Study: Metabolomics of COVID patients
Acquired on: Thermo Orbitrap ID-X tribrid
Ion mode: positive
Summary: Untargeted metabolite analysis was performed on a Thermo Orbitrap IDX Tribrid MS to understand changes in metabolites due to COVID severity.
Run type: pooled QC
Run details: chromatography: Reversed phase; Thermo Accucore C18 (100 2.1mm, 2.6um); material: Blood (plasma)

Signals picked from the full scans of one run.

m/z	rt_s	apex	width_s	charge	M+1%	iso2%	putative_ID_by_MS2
377.1417	371	5.9e6	6	1	15	2
372.1863	371	3.1e6	6	1	15	-
84.9599	373	1.1e7	7	-	-	-
260.1856	374	9.5e6	6	1	10	-
84.9600	376	1.1e7	3	-	-	-
84.9599	378	1.1e7	6	-	-	-
116.9860	378	4.5e6	21	-	-	-
254.0594	385	8.8e7	5	1	11	4	C10H12N3O3S+
84.9599	388	1.1e7	3	-	-	-
388.2540	388	6.8e6	5	1	17	2	C16H34O9 [M+NH4]+
393.2094	389	9.3e6	5	1	17	2
371.2273	389	3.8e6	5	1	15	2
116.9860	390	5.1e6	5	-	-	-
84.9599	391	1.1e7	3	-	-	-
407.1887	392	4.1e6	5	1	16	2
402.2333	392	3.0e6	5	1	17	3
290.1390	393	6.4e6	6	1	17	2	Benzoylecgonine, C16H19NO4 [M+H]+
268.1908	394	2.4e6	6	1	18	-
84.9599	396	1.2e7	8	-	-	-
84.9600	399	1.0e7	3	-	-	-
84.9599	400	1.2e7	5	-	-	-
182.1903	401	1.5e7	6	1	12	1	C12H24N+
416.2125	403	2.2e6	6	1	18	3
421.1679	403	3.3e6	6	1	16	3
84.9599	404	1.2e7	10	-	-	-
331.0926	412	5.1e6	7	1	16	-
304.2120	412	4.4e6	6	1	15	-	CAR 8:0;O, C15H29NO5 [M+H]+
116.9861	413	5.4e6	3	-	-	-
84.9599	415	1.2e7	7	-	-	-
437.2355	416	3.8e6	5	1	20	3
432.2801	416	3.5e6	5	1	18	3
84.9599	419	1.1e7	2	-	-	-
84.9599	424	1.2e7	5	-	-	-
358.2012	426	2.2e6	5	1	21	3	Laudanosine, C21H27NO4 [M+H]+
84.9599	429	1.2e7	5	-	-	-
116.9861	431	6.0e6	8	-	-	-
84.9600	433	1.2e7	3	-	-	-
84.9599	434	1.2e7	3	-	-	-
116.9861	434	6.3e6	11	-	-	-
84.9600	436	1.2e7	3	-	-	-
84.9599	437	1.2e7	2	-	-	-
84.9599	439	1.3e7	2	-	-	-
307.1114	442	6.3e6	5	1	12	1
84.9599	444	1.3e7	9	-	-	-
116.9861	444	6.2e6	3	-	-	-
84.9599	450	1.3e7	5	-	-	-
116.9861	452	5.9e6	3	-	-	-
84.9599	454	1.2e7	8	-	-	-
84.9600	458	1.1e7	2	-	-	-
116.9861	458	5.2e6	4	-	-	-
84.9599	459	1.2e7	3	-	-	-
84.9599	461	1.2e7	2	-	-	-
116.9861	462	6.6e6	9	-	-	-
84.9599	462	1.3e7	6	-	-	-
84.9600	468	1.3e7	3	-	-	-
116.9861	468	6.5e6	4	-	-	-
116.9861	469	6.2e6	6	-	-	-
296.0701	471	1.6e7	5	1	12	3	Acetyl-sulfamethoxazole, C12H13N3O4S [M+H]+
286.2015	471	2.0e7	10	1	14	1	C15H28NO4+
84.9599	471	1.3e7	5	-	-	-
84.9599	473	1.2e7	3	-	-	-
84.9599	475	1.2e7	2	-	-	-
116.9860	475	5.7e6	2	-	-	-
177.0870	476	1.2e7	170	-	-	-	C6H13N2O4+
346.0093	477	7.5e6	316	-	-	-
206.9966	477	3.2e6	4	1	9	-
193.0172	477	2.7e6	6	1	7	-
375.2615	478	2.5e6	5	2	39	-
116.9861	478	5.6e6	4	-	-	-
84.9600	479	1.1e7	4	-	-	-
347.0873	479	4.3e6	10	1	16	-	C16H15N2O7+
84.9599	481	1.2e7	3	-	-	-
185.0822	481	3.5e6	5	1	10	-	C10H9N4+
84.9600	482	1.2e7	3	-	-	-
278.2117	482	3.9e6	5	1	16	1	C17H28NO2+
176.0707	484	2.9e6	5	1	10	-
84.9599	486	1.3e7	3	-	-	-
84.9599	488	1.3e7	5	-	-	-
116.9861	488	6.7e6	2	-	-	-
84.9600	492	1.3e7	4	-	-	-
84.9599	493	1.4e7	5	-	-	-
84.9600	498	1.3e7	4	-	-	-
84.9599	500	1.4e7	4	-	-	-
116.9861	503	7.0e6	15	-	-	-
84.9599	504	1.4e7	4	-	-	-
134.9588	505	2.1e6	22	-	-	-
84.9599	509	1.4e7	5	-	-	-
84.9599	510	1.4e7	2	-	-	-
84.9600	510	1.3e7	2	-	-	-
235.0925	511	8.1e7	70	-	-	-
84.9599	512	1.4e7	5	-	-	-
171.1493	514	6.7e6	4	1	8	-	C9H19N2O+
239.0915	514	4.2e6	5	1	12	-	C12H15O5+
84.9600	516	1.4e7	4	-	-	-
425.1870	519	2.7e7	6	1	19	35
84.9599	521	1.4e7	5	-	-	-
84.9600	522	1.3e7	4	-	-	-
84.9599	523	1.4e7	3	-	-	-
134.9588	524	2.5e6	18	-	-	-
310.2014	524	2.2e6	7	1	16	-	C17H28NO4+
84.9600	526	1.3e7	3	-	-	-
116.9861	527	7.4e6	4	-	-	-
134.9588	528	2.7e6	7	-	-	-
84.9599	528	1.5e7	4	-	-	-
84.9599	534	1.5e7	5	-	-	-
116.9861	534	7.7e6	9	-	-	-
134.9588	535	3.3e6	8	-	-	-
84.9599	537	1.5e7	6	-	-	-
241.2036	541	6.1e6	5	2	32	-
84.9599	544	1.5e7	6	1	1	-
116.9861	545	8.2e6	16	-	-	-
84.9599	548	1.4e7	4	-	-	-
310.2014	551	3.4e6	7	1	18	-	CAR 10:3, C17H27NO4 [M+H]+
288.2172	554	1.8e7	5	1	16	1
84.9599	556	1.6e7	8	-	-	-
84.9599	561	1.5e7	8	-	-	-
310.2015	562	2.1e6	6	1	18	-	CAR 10:3, C17H27NO4 [M+H]+
116.9861	564	7.5e6	2	-	-	-
116.9861	571	8.6e6	9	-	-	-
84.9599	572	1.5e7	6	-	-	-
134.9588	572	5.0e6	5	-	-	-
84.9599	575	1.5e7	9	-	-	-
116.9861	577	8.7e6	5	-	-	-
136.9542	577	2.0e6	12	-	-	-
134.9588	579	5.6e6	16	-	-	-
101.0086	579	2.0e6	24	-	-	-
166.9850	580	2.2e6	17	-	-	-
116.9861	582	8.3e6	13	-	-	-
332.2433	582	2.4e6	5	1	19	-	CAR 10:0;O, C17H33NO5 [M+H]+
84.9600	583	1.3e7	3	-	-	-
84.9599	584	1.3e7	9	-	-	-
321.1334	589	1.2e7	5	1	17	1
303.1228	589	3.7e6	5	1	16	-	C17H19O5+
335.1490	589	2.8e6	5	1	18	-
84.9600	592	3.2e6	4	-	-	-
316.2481	606	4.0e6	4	1	17	1	CAR 10:0, C17H33NO4 [M+H]+
274.2741	609	2.1e6	4	1	13	-
200.2372	611	3.4e6	4	1	11	-	C13H30N+
342.2637	611	2.6e6	4	1	21	2	CAR 12:1, C19H35NO4 [M+H]+
616.1763	611	2.2e6	5	1	39	8
288.2898	612	6.4e7	5	1	18	1
244.2634	612	1.4e7	5	1	15	1	C15H34NO+
286.2742	612	2.9e6	4	1	19	14	C17H36NO2+
158.1539	612	2.7e6	4	1	8	-
304.2847	613	1.2e7	4	1	17	1
226.1802	613	5.3e6	4	1	11	-
344.2793	614	3.6e6	4	1	25	2
244.1907	614	3.2e6	4	1	14	-	C13H26NO3+
368.2792	614	2.0e6	4	1	25	2	CAR 14:2, C21H37NO4 [M+H]+
228.1958	614	9.0e6	4	1	10	-
412.3208	615	2.9e7	4	1	28	4
377.1568	616	2.7e6	4	1	16	-	C18H26NaO7+
223.0965	616	2.0e6	4	1	10	-	C12H15O4+
370.2949	616	4.2e6	4	1	24	2	CAR 14:1, C21H39NO4 [M+H]+
316.3210	617	2.3e7	4	1	19	2	C19H42NO2+
272.2949	617	4.8e6	4	1	15	-	C17H38NO+
332.3311	617	2.8e6	5	1	23	-
314.3054	617	2.1e6	4	1	21	-	C19H40NO2+
332.3160	618	2.6e6	4	1	17	-
299.1830	622	5.2e6	4	1	15	-
183.0804	622	2.2e6	3	1	15	-
149.0961	623	1.1e7	5	1	10	-
415.2113	623	1.2e7	5	1	27	3
437.1932	623	1.2e7	9	1	24	4
474.2847	623	3.8e6	4	1	25	4
432.2378	623	2.3e6	5	1	24	-
387.1929	624	5.6e6	4	1	16	-
426.3576	624	2.0e6	4	1	31	-	C25H48NO4+
466.3160	626	5.7e6	5	1	30	4	glycocholic acid, C26H43NO6 [M+H]+
277.1798	629	3.0e6	4	1	15	-
299.1618	629	1.9e6	5	1	17	-
281.1724	630	2.8e6	4	1	15	-
235.1691	630	2.4e6	4	1	15	-
277.2139	631	7.8e6	4	1	16	-
219.2108	631	7.7e6	4	1	15	-	C16H27+
237.2212	631	2.4e6	4	1	16	-
343.2953	632	2.7e6	4	1	20	-	Lauramidopropyl betaine, C19H39N2O3 [M]+
432.3106	632	2.3e6	5	1	28	-
450.3211	632	4.6e6	5	1	29	4	C26H44NO5+
149.0232	633	2.6e6	3	-	-	-
116.9860	634	2.8e6	6	-	-	-
301.1411	634	8.1e6	4	1	16	-
149.0233	634	4.8e6	3	1	7	-
279.1591	634	2.7e6	4	1	16	-
395.2765	637	2.4e6	6	1	23	-
133.0346	638	3.8e6	14	-	-	-
309.2037	640	2.1e6	4	1	15	-
116.9860	641	5.0e6	7	-	-	-
512.3345	642	3.3e6	5	1	26	5
189.0869	642	3.3e6	91	-	-	-	C7H13N2O4+
116.9860	645	6.9e6	4	-	-	-
101.0086	646	7.3e6	3	-	-	-
419.2766	646	7.1e6	4	1	23	3	C23H40NaO5+
463.3028	646	7.1e6	4	1	25	4
507.3291	646	5.7e6	4	1	28	5
551.3554	646	3.3e6	5	1	28	6
375.2504	646	2.2e6	5	1	26	-
116.9860	648	7.8e6	3	-	-	-
166.9849	648	2.1e6	223	-	-	-
325.2350	648	2.0e6	4	1	20	-
311.2557	649	2.3e6	5	1	17	-	C17H36NaO3+
119.0190	649	2.1e6	21	-	-	-
235.0925	651	4.5e6	218	-	-	-
84.9599	651	1.5e7	3	-	-	-
101.0085	651	8.2e6	19	-	-	-
133.0347	652	5.3e6	24	-	-	-
337.2349	654	5.1e6	4	1	18	-
315.2530	654	2.9e6	4	1	17	-
226.0975	654	2.7e6	4	1	15	-
84.9599	655	1.9e7	6	-	-	-
116.9860	655	1.1e7	3	-	-	-
443.1712	655	2.1e6	8	1	25	-
119.0190	656	2.0e6	18	-	-	-
136.9542	656	2.2e6	222	-	-	-
84.9599	658	2.0e7	3	-	-	-
116.9860	659	1.4e7	6	-	-	-
84.9599	660	2.1e7	4	-	-	-
116.9860	661	1.2e7	4	-	-	-
256.2634	661	2.1e6	4	1	17	-
353.2660	663	6.6e7	5	1	21	2
331.2843	663	1.2e7	4	1	19	2
313.2738	663	9.5e6	4	1	20	1
415.2365	663	8.1e6	5	1	19	3
350.2576	663	4.0e6	4	2	38	-
399.2590	663	2.6e6	5	1	28	16
84.9600	663	2.0e7	2	-	-	-
84.9599	665	2.5e7	4	-	-	-
101.0085	665	7.3e6	10	-	-	-
468.3083	667	2.3e6	6	1	27	-	LPC 14:0, C22H46NO7P [M+H]+
84.9599	667	2.5e7	3	-	-	-
319.1945	667	4.0e6	5	1	18	-
337.1673	667	2.1e6	5	1	19	36
120.9794	669	2.4e6	34	-	-	-
84.9599	670	2.8e7	5	-	-	-
87.0807	672	5.2e6	4	-	-	-
84.9599	672	2.8e7	3	-	-	-
116.9860	672	2.0e7	27	-	-	-
134.9587	673	5.8e6	53	-	-	-
367.2816	673	2.1e6	5	1	23	-
84.9599	676	3.0e7	8	1	1	-
70.9806	676	2.2e6	15	-	-	-
468.3083	677	5.6e6	7	1	22	4	LPC 14:0, C22H46NO7P [M+H]+
279.6471	677	3.3e6	5	2	31	-
134.9587	679	4.7e6	17	-	-	-
291.6471	680	3.4e6	6	2	28	-
266.6392	680	2.4e6	6	2	26	-
84.9600	681	2.5e7	2	-	-	-
494.3240	681	7.3e6	7	1	28	-
544.3398	681	7.3e6	6	1	28	5	LPC 20:4, C28H50NO7P [M+H]+
341.1998	684	2.2e6	5	1	18	6
279.6470	686	6.3e6	6	2	33	-
542.3216	687	2.4e6	6	1	32	7	C26H50NNaO7P+
458.8009	687	3.0e6	6	2	45	-
520.3396	688	4.1e7	6	1	28	5	LPC 18:2, C26H50NO7P [M+H]+
359.3154	689	2.8e7	8	1	21	-	MG 18:0, C21H42O4 [M+H]+
341.3048	689	1.6e7	7	1	21	-
378.2889	689	7.7e6	8	-	-	-
381.2974	690	1.3e8	8	1	23	2
557.4430	690	2.1e6	6	2	71	-
84.9599	690	1.6e7	3	-	-	-
443.2678	690	9.1e6	12	1	25	-
376.3420	690	4.2e6	8	1	25	3	MG 18:0, C21H42O4 [M+NH4]+
739.6053	690	4.1e6	6	1	51	11
397.2713	690	2.2e6	7	1	25	-
378.7906	691	3.7e6	8	2	23	-
482.3240	691	2.7e6	6	1	22	-
427.2903	691	2.4e6	11	1	32	-
496.3397	693	2.7e7	6	1	25	4	LPC 16:0, C24H50NO7P [M+H]+
518.3217	694	2.0e6	7	1	27	-
116.9860	696	1.5e7	10	-	-	-
413.2662	696	2.6e6	7	1	33	4
84.9599	699	2.3e7	4	-	-	-
101.0086	699	7.1e6	4	-	-	-
116.9861	700	1.5e7	4	-	-	-
133.0347	700	4.9e6	15	-	-	-
134.9587	701	5.2e6	30	-	-	-
84.9599	702	2.2e7	3	-	-	-
84.9599	704	2.1e7	14	-	-	-
267.6470	706	2.1e7	10	2	25	-
276.6523	707	4.5e6	9	1	7	-
276.6333	707	2.7e6	10	2	25	-
284.6766	707	2.4e6	9	2	27	-
507.3243	707	2.1e6	7	2	78	-
496.3397	708	1.0e8	8	1	27	4	LPC 16:0, C24H50NO7P [M+H]+
518.3216	708	1.5e7	9	1	27	-	LPC 16:0, C24H50NO7P [M+Na]+
515.3131	708	6.4e6	7	2	51	-
275.6713	708	2.1e6	10	2	32	-
522.3553	710	9.3e6	9	1	29	5	LPC 18:1, C26H52NO7P [M+H]+
280.6548	712	3.2e6	9	2	29	-
116.9861	713	9.4e6	4	-	-	-
84.9599	715	1.6e7	3	-	-	-
116.9861	716	9.7e6	2	-	-	-
101.0085	716	9.1e6	22	-	-	-
120.9794	718	2.3e6	4	-	-	-
84.9599	720	1.6e7	4	-	-	-
87.0807	720	5.5e6	3	-	-	-
101.0085	721	9.4e6	3	-	-	-
84.9599	723	1.8e7	4	-	-	-
84.9600	725	1.6e7	4	-	-	-
189.0870	728	2.2e6	20	-	-	-	C7H13N2O4+
338.3419	730	1.6e7	6	1	23	3
360.3237	730	6.0e6	6	1	22	3
134.9588	730	4.6e6	7	-	-	-
409.3288	732	2.2e6	6	1	22	-
84.9599	734	2.1e7	6	-	-	-
101.0086	734	1.1e7	2	-	-	-
84.9599	741	2.3e7	8	-	-	-
119.0190	745	3.0e6	37	1	4	15
120.9794	745	2.6e6	56	-	-	-
84.9599	745	2.5e7	2	-	-	-
101.0085	745	1.2e7	14	-	-	-
116.9860	747	1.8e7	2	-	-	-
133.0347	748	8.2e6	51	-	-	-
101.0086	748	1.2e7	3	-	-	-
101.0085	750	1.3e7	7	1	14	-
84.9599	751	2.9e7	7	-	-	-
524.3710	752	8.3e6	10	1	29	6	LPC 18:0, C26H54NO7P [M+H]+
70.9806	752	2.1e6	7	-	-	-
281.6628	753	4.8e6	10	2	25	-
84.9599	758	3.1e7	7	-	-	-
101.0086	759	1.2e7	2	-	-	-
84.9599	759	3.3e7	3	-	-	-
70.9806	760	2.5e6	10	-	-	-
84.9599	763	3.4e7	3	-	-	-
84.9599	764	3.5e7	4	-	-	-
116.9860	764	2.2e7	19	-	-	-
101.0086	766	1.2e7	3	-	-	-
134.9588	767	5.5e6	52	-	-	-
119.0190	767	2.9e6	8	-	-	-
84.9599	768	3.5e7	2	-	-	-
133.0347	768	7.9e6	14	-	-	-
101.0085	769	1.2e7	8	1	2	-
84.9599	772	3.6e7	7	-	-	-
101.0085	774	1.1e7	4	-	-	-
70.9807	778	2.7e6	5	-	-	-
84.9599	779	3.9e7	7	1	1	-
119.0190	779	2.9e6	12	-	-	-
116.9860	779	2.6e7	21	-	-	-
70.9806	779	2.8e6	9	-	-	-
101.0086	781	1.1e7	3	-	-	-
84.9599	781	3.8e7	4	-	-	-
149.0121	781	2.1e6	55	-	-	-
70.9807	788	2.5e6	4	-	-	-
84.9599	791	3.8e7	9	-	-	-
116.9860	791	2.5e7	6	-	-	-
133.0348	792	7.0e6	4	-	-	-
84.9599	794	3.7e7	4	-	-	-
134.9588	797	4.9e6	45	-	-	-
116.9861	798	2.4e7	3	-	-	-
101.0086	798	1.1e7	4	-	-	-
84.9599	798	3.7e7	7	-	-	-
189.0870	800	1.9e6	58	-	-	-	C7H13N2O4+
116.9861	801	2.6e7	3	-	-	-
101.0086	803	1.1e7	2	-	-	-
84.9599	804	3.4e7	3	-	-	-
116.9860	804	2.4e7	4	-	-	-
101.0085	804	1.2e7	3	-	-	-
120.9794	806	2.6e6	35	-	-	-
149.0121	806	2.1e6	52	-	-	-
84.9599	807	3.7e7	7	-	-	-
70.9807	808	2.7e6	2	-	-	-
133.0347	812	7.6e6	3	-	-	-
84.9599	813	3.6e7	4	-	-	-
116.9860	813	2.5e7	16	-	-	-
101.0085	813	1.2e7	14	-	-	-
133.0347	813	7.9e6	11	-	-	-
120.9794	814	2.4e6	14	-	-	-
84.9599	814	3.6e7	3	-	-	-
84.9599	818	3.6e7	4	-	-	-
101.0086	818	1.2e7	4	-	-	-
133.0347	819	7.7e6	7	1	13	-
84.9600	821	3.4e7	2	-	-	-
116.9861	821	2.2e7	3	-	-	-
410.7618	821	2.0e6	22	-	-	-
84.9599	822	3.5e7	5	-	-	-
116.9861	823	2.2e7	4	-	-	-
101.0086	824	1.1e7	6	-	-	-
87.0806	826	6.1e6	120	-	-	-
84.9600	829	3.4e7	3	-	-	-
84.9599	832	3.7e7	7	-	-	-
116.9860	832	2.3e7	13	-	-	-
119.0190	833	3.0e6	15	1	3	-
70.9807	833	2.9e6	18	-	-	-
101.0085	836	1.2e7	13	-	-	-
133.0347	836	7.4e6	4	-	-	-
84.9599	838	3.7e7	6	-	-	-
101.0086	838	1.3e7	3	-	-	-
134.9588	838	4.2e6	3	-	-	-
120.9794	838	2.1e6	15	-	-	-
133.0347	839	7.9e6	8	-	-	-
70.9807	839	2.8e6	5	-	-	-
84.9599	841	3.7e7	2	-	-	-
134.9588	841	4.7e6	6	-	-	-
237.0793	841	2.8e6	12	1	8	11
70.9807	841	2.7e6	8	-	-	-
116.9860	842	2.4e7	10	-	-	-
101.0085	842	1.2e7	4	1	14	-
84.9599	842	3.6e7	2	-	-	-
120.9794	842	2.3e6	5	-	-	-
84.9600	843	3.7e7	2	-	-	-
